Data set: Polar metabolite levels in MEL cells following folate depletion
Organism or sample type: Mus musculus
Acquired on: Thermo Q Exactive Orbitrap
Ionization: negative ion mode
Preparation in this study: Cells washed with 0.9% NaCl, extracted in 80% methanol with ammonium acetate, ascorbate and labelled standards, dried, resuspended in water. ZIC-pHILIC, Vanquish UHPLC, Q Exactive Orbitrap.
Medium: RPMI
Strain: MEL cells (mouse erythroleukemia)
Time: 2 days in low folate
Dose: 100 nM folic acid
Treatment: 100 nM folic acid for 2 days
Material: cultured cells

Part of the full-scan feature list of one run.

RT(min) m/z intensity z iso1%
19.57 284.899 2.6e5 - -
19.57 383.857 2.5e5 - -
19.57 288.896 2.5e5 - -
19.57 644.748 2.3e5 - -
19.57 856.680 1.5e5 - -
19.57 750.716 1.3e5 - -
19.57 326.910 1.2e5 - -
19.57 391.844 1.0e5 - -
19.57 516.800 9.7e4 - -
19.57 583.778 9.5e4 - -
19.57 204.903 7.7e4 - -
19.57 469.826 5.9e4 - -
19.57 348.876 5.1e4 - -
19.57 359.872 4.5e4 - -
19.59 472.810 4.9e5 - -
19.59 538.781 3.2e5 - -
19.59 424.830 2.4e5 - -
19.59 578.776 1.7e5 - -
19.59 371.848 1.5e5 - -
19.59 766.689 1.0e5 - -
19.59 388.869 9.0e4 - -
19.59 293.899 7.5e4 - -
19.59 474.807 7.3e4 - -
19.59 322.897 6.8e4 - -
19.59 171.067 4.3e4 - -
19.59 151.052 3.7e4 - -
19.59 308.883 3.6e4 - -
19.61 488.784 3.3e5 - -
19.61 554.757 2.3e5 - -
19.61 220.945 1.9e5 - -
19.61 286.917 1.8e5 - -
19.61 594.749 1.3e5 - -
19.61 379.835 1.1e5 - -
19.61 410.837 6.8e4 - -
19.61 300.874 4.4e4 - -
19.61 154.960 3.5e4 - -
19.61 107.934 3.1e4 - -
19.64 178.935 5.3e5 - -
19.64 570.731 2.9e5 - -
19.64 450.789 2.1e5 - -
19.64 222.924 1.6e5 - -
19.64 282.904 1.4e5 - -
19.64 676.698 1.4e5 - -
19.64 440.804 1.3e5 - -
19.64 244.932 1.2e5 - -
19.64 532.774 1.0e5 - -
19.64 610.725 9.7e4 - -
19.64 490.782 7.1e4 - -
19.64 388.854 5.5e4 - -
19.64 360.828 4.0e4 - -
19.64 180.933 4.0e4 - -
19.66 304.871 4.3e5 - -
19.66 504.758 2.6e5 - -
19.66 161.958 2.4e5 - -
19.66 586.705 2.3e5 - -
19.66 216.932 2.0e5 - -
19.66 548.748 1.4e5 - -
19.66 187.935 1.4e5 - -
19.66 238.890 1.3e5 - -
19.66 426.810 1.2e5 - -
19.66 692.671 1.1e5 - -
19.66 626.699 1.0e5 - -
19.66 269.881 9.1e4 - -
19.66 572.729 8.1e4 - -
19.66 506.756 8.0e4 - -
19.66 306.869 7.7e4 - -
19.66 364.850 6.3e4 - -
19.66 404.842 5.2e4 - -
19.66 644.670 5.1e4 - -
19.66 344.864 5.0e4 - -
19.66 309.874 4.9e4 - -
19.66 112.988 4.3e4 - -
19.66 360.838 4.0e4 - -
19.66 278.882 3.9e4 - -
19.69 520.732 2.3e5 - -
19.69 466.763 2.2e5 - -
19.69 564.723 1.9e5 - -
19.69 404.827 1.6e5 - -
19.69 298.878 1.3e5 - -
19.69 702.638 9.1e4 - -
19.69 708.646 8.4e4 - -
19.69 588.703 8.0e4 - -
19.69 202.941 7.4e4 - -
19.69 98.949 6.3e4 - -
19.69 642.673 6.2e4 - -
19.69 114.952 4.3e4 - -
19.71 180.953 1.7e5 - -
19.71 116.954 1.6e5 - -
19.71 604.676 9.9e4 - -
19.71 724.620 9.2e4 - -
19.71 224.884 8.7e4 - -
19.71 158.951 8.6e4 - -
19.71 198.963 7.6e4 - -
19.71 194.908 7.2e4 - -
19.71 522.730 7.0e4 - -
19.71 566.721 6.9e4 - -
19.71 704.636 6.7e4 - -
19.74 482.737 3.0e5 - -
19.74 442.784 2.5e5 - -
19.74 602.679 2.3e5 - -
19.74 203.909 9.5e4 - -
19.74 740.593 8.5e4 - -
19.74 862.533 7.6e4 - -
19.74 658.646 5.3e4 - -
19.74 190.036 3.8e4 - -
19.76 618.654 3.6e5 - -
19.76 580.697 3.2e5 - -
19.76 620.652 1.6e5 - -
19.76 362.797 1.3e5 - -
19.76 582.695 1.2e5 - -
19.76 718.612 1.2e5 - -
19.76 382.845 1.1e5 - -
19.76 160.943 1.0e5 - -
19.76 894.480 9.7e4 - -
19.76 818.568 8.9e4 - -
19.76 680.656 8.2e4 - -
19.76 380.824 8.2e4 - -
19.76 444.782 8.0e4 - -
19.76 758.567 7.7e4 - -
19.76 358.858 7.2e4 - -
19.76 484.735 6.0e4 - -
19.76 116.917 5.6e4 - -
19.76 504.783 4.5e4 - -
19.76 878.507 4.3e4 - -
19.76 682.655 3.9e4 - -
19.76 265.149 3.4e4 - -
19.78 84.009 5.0e5 - -
19.78 322.842 3.4e5 - -
19.78 536.705 2.2e5 - -
19.78 282.888 1.8e5 - -
19.78 558.715 1.7e5 - -
19.78 236.919 1.4e5 - -
19.78 538.704 1.2e5 - -
19.78 280.851 1.2e5 - -
19.78 500.709 1.1e5 - -
19.78 376.812 9.6e4 - -
19.78 674.621 8.2e4 - -
19.78 374.832 8.1e4 - -
19.78 522.756 7.7e4 - -
19.78 456.778 6.8e4 - -
19.78 880.505 5.6e4 - -
19.78 90.936 4.0e4 - -
19.78 660.644 3.8e4 - -
19.78 622.651 3.5e4 - -
19.81 116.963 3.2e5 - -
19.81 520.757 2.2e5 - -
19.81 318.865 1.5e5 - -
19.81 134.971 1.3e5 - -
19.81 285.855 1.2e5 - -
19.81 150.947 1.2e5 - -
19.81 154.921 1.1e5 - -
19.81 856.525 1.0e5 - -
19.81 756.568 9.8e4 - -
19.81 238.898 9.2e4 - -
19.81 660.671 8.5e4 - -
19.81 560.713 8.5e4 - -
19.81 720.609 7.9e4 - -
19.81 219.883 6.2e4 - -
19.81 858.523 5.5e4 - -
19.81 154.864 4.0e4 - -
19.83 458.757 6.0e5 1 8
19.83 116.964 3.1e5 - -
19.83 422.799 2.0e5 - -
19.83 554.679 1.8e5 - -
19.83 696.629 1.7e5 - -
19.83 158.912 1.1e5 - -
19.83 836.543 8.6e4 - -
19.83 910.454 8.5e4 - -
19.83 692.594 7.9e4 - -
19.83 738.583 6.9e4 - -
19.83 620.716 6.6e4 - -
19.83 706.569 6.1e4 - -
19.83 474.749 5.5e4 - -
19.83 210.883 5.5e4 - -
19.83 320.864 4.6e4 - -
19.83 160.895 4.3e4 - -
19.86 596.670 5.9e5 1 12
19.86 634.628 4.5e5 1 17
19.86 552.679 3.3e5 - -
19.86 242.896 2.7e5 - -
19.86 236.872 2.4e5 - -
19.86 734.585 2.0e5 - -
19.86 736.584 1.6e5 - -
19.86 360.863 1.5e5 - -
19.86 834.543 1.4e5 - -
19.86 774.540 1.4e5 - -
19.86 658.672 1.4e5 - -
19.86 616.643 1.3e5 - -
19.86 654.598 1.2e5 - -
19.86 188.903 1.2e5 - -
19.86 874.497 1.1e5 - -
19.86 698.628 1.1e5 - -
19.86 418.764 1.1e5 - -
19.86 240.864 1.1e5 - -
19.86 431.745 9.5e4 - -
19.86 97.984 9.3e4 - -
19.86 690.596 8.4e4 - -
19.86 341.822 7.0e4 - -
19.86 896.479 6.8e4 - -
19.86 418.822 6.7e4 - -
19.86 236.985 6.3e4 - -
19.86 704.584 5.8e4 - -
19.86 638.625 5.8e4 - -
19.86 182.911 5.1e4 - -
19.86 154.015 5.0e4 - -
19.86 635.658 4.7e4 - -
19.88 301.829 2.5e5 - -
19.88 334.839 2.4e5 - -
19.88 570.653 1.9e5 - -
19.88 440.771 1.8e5 - -
19.88 158.971 1.7e5 - -
19.88 270.849 1.1e5 - -
19.88 179.930 9.6e4 - -
19.88 321.848 9.1e4 - -
19.88 336.836 9.0e4 - -
19.88 540.727 8.1e4 - -
19.88 705.615 7.4e4 - -
19.88 654.636 7.0e4 - -
19.88 636.658 6.7e4 - -
19.88 525.707 6.5e4 - -
19.88 732.580 6.5e4 - -
19.88 238.876 5.4e4 - -
19.88 278.859 5.1e4 - -
19.88 302.859 5.0e4 - -
19.88 134.926 5.0e4 - -
19.88 392.775 4.6e4 - -
19.88 462.754 4.5e4 - -
19.88 254.891 4.4e4 - -
19.88 477.732 3.9e4 - -
19.88 392.804 3.7e4 - -
19.90 568.654 3.5e5 - -
19.90 712.603 3.3e5 1 23
19.90 114.981 3.1e5 - -
19.90 196.927 3.1e5 - -
19.90 378.770 2.9e5 - -
19.90 750.561 2.6e5 - -
19.90 788.516 1.8e5 - -
19.90 498.775 1.7e5 - -
19.90 790.514 1.6e5 - -
19.90 252.893 1.6e5 - -
19.90 115.976 1.5e5 - -
19.90 772.543 1.4e5 - -
19.90 872.499 1.2e5 - -
19.90 357.796 1.0e5 - -
19.90 401.786 9.6e4 - -
19.90 472.752 9.6e4 - -
19.90 796.587 9.4e4 - -
19.90 598.733 9.2e4 - -
19.90 390.806 8.8e4 - -
19.90 578.687 8.7e4 - -
19.90 586.679 8.2e4 - -
19.90 644.644 7.3e4 - -
19.90 500.774 6.3e4 - -
19.90 316.850 6.2e4 - -
19.90 572.709 5.7e4 - -
19.90 712.572 5.2e4 - -
19.90 694.624 4.8e4 - -
19.90 320.835 4.8e4 - -
19.90 534.710 4.7e4 - -
19.90 320.824 4.1e4 - -
19.93 240.858 6.1e5 - -
19.93 650.601 5.1e5 1 11
19.93 177.932 4.9e5 - -
19.93 574.688 4.3e5 1 18
19.93 674.648 3.4e5 - -
19.93 636.690 3.2e5 - -
19.93 256.871 2.2e5 - -
19.93 676.646 2.1e5 - -
19.93 98.949 2.1e5 - -
19.93 890.472 1.6e5 - -
19.93 850.518 1.5e5 - -
19.93 340.831 1.2e5 - -
19.93 116.918 1.2e5 - -
19.93 814.559 1.2e5 - -
19.93 556.677 9.9e4 - -
19.93 926.428 8.8e4 - -
19.93 716.600 8.0e4 - -
19.93 214.937 7.8e4 - -
19.93 643.645 7.5e4 - -
19.93 524.709 7.1e4 - -
19.93 754.560 7.0e4 - -
19.93 194.937 7.0e4 - -
19.93 370.806 6.7e4 - -
19.93 310.839 6.6e4 - -
19.93 452.765 6.1e4 - -
19.93 774.606 6.0e4 - -
19.93 508.718 5.6e4 - -
19.93 534.752 4.9e4 - -
19.93 116.951 4.7e4 - -
19.93 160.882 4.3e4 - -
19.93 546.674 4.3e4 - -
19.93 708.567 4.1e4 - -
19.93 876.498 4.0e4 - -
19.95 199.909 3.3e5 - -
19.95 218.915 2.6e5 - -
19.95 296.824 2.5e5 - -
19.95 340.814 2.4e5 - -
19.95 400.817 2.2e5 - -
19.95 752.559 2.0e5 - -
19.95 392.786 1.8e5 - -
19.95 638.688 1.6e5 - -
19.95 200.910 1.5e5 - -
19.95 888.473 1.5e5 - -
19.95 174.925 1.4e5 - -
19.95 478.727 1.4e5 - -
19.95 434.796 1.2e5 - -
19.95 141.974 1.1e5 - -
19.95 912.453 1.0e5 - -
19.95 117.955 9.8e4 - -
19.95 585.680 8.0e4 - -
19.95 736.648 7.4e4 - -
19.95 100.965 6.9e4 - -
19.95 724.593 6.8e4 - -
19.95 678.646 6.1e4 - -
19.95 604.657 5.9e4 - -
19.95 236.763 5.8e4 - -
19.95 156.940 5.7e4 - -
19.95 798.585 5.6e4 - -
19.95 854.516 5.2e4 - -
19.95 116.979 5.2e4 - -
19.95 154.852 4.8e4 - -
19.95 244.894 4.6e4 - -
19.95 163.951 4.5e4 - -
19.95 990.428 4.4e4 - -
19.95 161.005 3.8e4 - -
19.95 144.955 3.5e4 - -
19.97 116.955 3.5e5 - -
19.97 516.683 2.4e5 - -
19.97 852.516 1.4e5 - -
19.97 156.920 1.4e5 - -
19.97 160.943 1.3e5 - -
19.97 116.965 1.3e5 - -
19.97 154.909 1.3e5 - -
19.97 236.878 9.9e4 - -
19.97 928.426 8.2e4 - -
19.97 394.784 6.5e4 - -
19.97 594.665 6.3e4 1 55
19.97 159.966 6.2e4 - -
19.97 572.651 6.0e4 - -
19.97 776.604 6.0e4 - -
19.97 236.958 5.6e4 - -
20.00 314.852 2.9e5 - -
20.00 236.849 2.7e5 - -
20.00 155.919 2.4e5 - -
20.00 434.737 1.9e5 - -
20.00 198.896 1.0e5 - -
20.00 116.993 9.8e4 - -
20.00 303.827 9.4e4 - -
20.00 655.635 7.7e4 - -
20.00 202.902 7.5e4 - -
20.00 74.974 7.2e4 - -
20.00 892.470 6.8e4 - -
20.00 310.795 5.5e4 - -
20.00 114.926 5.1e4 - -
20.00 262.911 4.4e4 - -
20.00 154.967 4.1e4 - -
20.00 359.794 4.0e4 - -
20.00 653.601 3.9e4 - -
20.00 272.838 3.9e4 - -
20.00 176.029 3.8e4 - -
20.00 701.580 3.7e4 - -
20.00 256.862 3.6e4 - -
20.02 160.944 1.0e5 - -
20.02 276.896 8.7e4 - -
20.02 439.742 4.6e4 - -
20.02 236.767 4.1e4 - -
20.02 396.841 3.2e4 - -
20.05 116.956 3.2e5 - -
20.05 254.864 2.3e5 - -
20.05 812.561 9.5e4 - -
20.05 132.937 6.6e4 - -
20.05 234.904 5.5e4 - -
20.05 232.893 5.4e4 - -
20.05 593.666 4.9e4 - -
20.05 782.560 4.1e4 - -
20.05 458.799 3.5e4 - -
20.07 396.798 1.4e5 - -
20.07 117.002 1.1e5 - -
20.07 663.623 6.0e4 - -
20.07 675.648 5.5e4 - -
20.07 116.950 5.2e4 - -
20.09 160.957 1.2e5 - -
20.09 160.955 7.6e4 - -
20.09 90.936 3.9e4 - -
20.09 636.662 3.5e4 - -
20.09 154.864 3.1e4 - -
20.12 408.763 5.0e4 - -
20.12 478.744 3.9e4 - -
20.12 153.068 3.6e4 - -
20.12 693.594 3.1e4 - -
20.12 324.857 2.9e4 - -
20.14 150.960 1.1e5 - -
20.14 116.995 7.6e4 - -
20.17 232.906 2.9e5 - -
20.17 125.900 3.4e4 - -
20.19 172.918 3.3e5 - -
20.19 176.939 9.0e4 - -
20.19 190.036 5.0e4 - -
20.19 712.572 3.2e4 - -
20.22 135.030 2.0e5 - -
